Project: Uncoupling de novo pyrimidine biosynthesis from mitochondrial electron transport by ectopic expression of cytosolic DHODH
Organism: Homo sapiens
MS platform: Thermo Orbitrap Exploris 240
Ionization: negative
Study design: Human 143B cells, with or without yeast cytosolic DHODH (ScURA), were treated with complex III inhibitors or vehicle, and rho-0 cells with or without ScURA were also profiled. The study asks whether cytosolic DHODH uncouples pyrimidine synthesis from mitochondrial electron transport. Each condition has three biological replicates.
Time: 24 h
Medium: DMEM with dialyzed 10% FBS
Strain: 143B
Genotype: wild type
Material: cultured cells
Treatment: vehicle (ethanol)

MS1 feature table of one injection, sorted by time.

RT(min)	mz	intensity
7.89	475.111	2.6e5
7.89	658.178	2.4e5
7.89	316.084	1.9e5
7.90	261.073	8.6e5
7.90	60.986	5.0e5
7.90	61.001	3.0e5
7.90	488.162	3.0e5
7.92	243.062	3.4e5
7.92	130.087	2.1e5
7.93	315.081	1.5e6
7.93	476.165	6.6e5
7.93	397.114	5.5e5
7.93	498.147	3.9e5
7.93	293.099	3.6e5
7.93	544.168	2.1e5
7.93	727.233	1.5e5
7.95	168.028	4.7e5
7.95	349.018	2.7e5
7.95	219.976	1.6e5
7.96	102.056	1.9e6
7.96	89.043	1.8e5
7.96	227.165	1.7e5
7.98	122.985	5.4e5
7.99	659.231	1.5e6
7.99	220.033	4.5e5
7.99	95.962	3.6e5
7.99	681.213	3.2e5
7.99	237.134	2.8e5
7.99	100.040	2.4e5
7.99	102.020	1.7e5
7.99	115.076	1.6e5
7.99	221.082	1.3e5
8.01	695.244	8.2e5
8.01	842.297	7.2e5
8.01	146.040	2.5e5
8.01	200.174	1.7e5
8.01	116.072	1.5e5
8.01	878.309	1.2e5
8.03	168.043	1.5e6
8.03	171.103	7.7e5
8.03	427.125	5.8e5
8.03	183.062	4.9e5
8.03	110.985	3.3e5
8.03	187.098	2.8e5
8.03	365.124	2.2e5
8.03	512.178	2.1e5
8.03	121.030	2.1e5
8.04	218.035	1.2e6
8.04	280.036	8.5e5
8.06	548.191	4.5e5
8.06	255.224	3.7e5
8.06	167.035	2.8e5
8.06	351.093	1.9e5
8.06	281.161	1.8e5
8.06	98.974	1.6e5
8.06	116.035	1.5e5
8.06	152.012	1.4e5
8.07	98.025	5.8e5
8.07	362.969	1.4e5
8.09	239.140	3.4e5
8.09	287.101	3.4e5
8.09	191.020	2.5e5
8.09	299.259	1.4e5
8.09	687.274	1.2e5
8.10	114.020	1.2e6
8.10	130.051	1.2e6
8.10	540.220	2.1e5
8.10	217.083	1.9e5
8.10	143.108	1.7e5
8.10	159.066	1.5e5
8.10	103.999	1.3e5
8.12	321.142	1.7e5
8.13	156.030	5.5e5
8.13	357.154	4.8e5
8.13	61.001	4.7e5
8.13	175.038	2.6e5
8.13	160.062	2.3e5
8.15	60.987	5.5e5
8.15	115.004	4.8e5
8.15	61.000	3.7e5
8.15	343.090	3.6e5
8.15	349.183	2.7e5
8.15	468.129	2.0e5
8.16	67.342	1.7e6
8.16	789.140	1.1e6
8.16	343.123	2.1e5
8.16	103.004	2.0e5
8.16	141.056	1.4e5
8.18	131.083	9.1e5
8.18	60.987	5.9e5
8.18	273.038	3.9e5
8.18	811.122	3.1e5
8.18	291.083	2.8e5
8.18	209.013	2.0e5
8.18	72.993	2.0e5
8.18	173.118	1.9e5
8.18	129.092	1.2e5
8.20	67.453	6.1e5
8.20	803.151	2.2e5
8.20	112.999	1.3e5
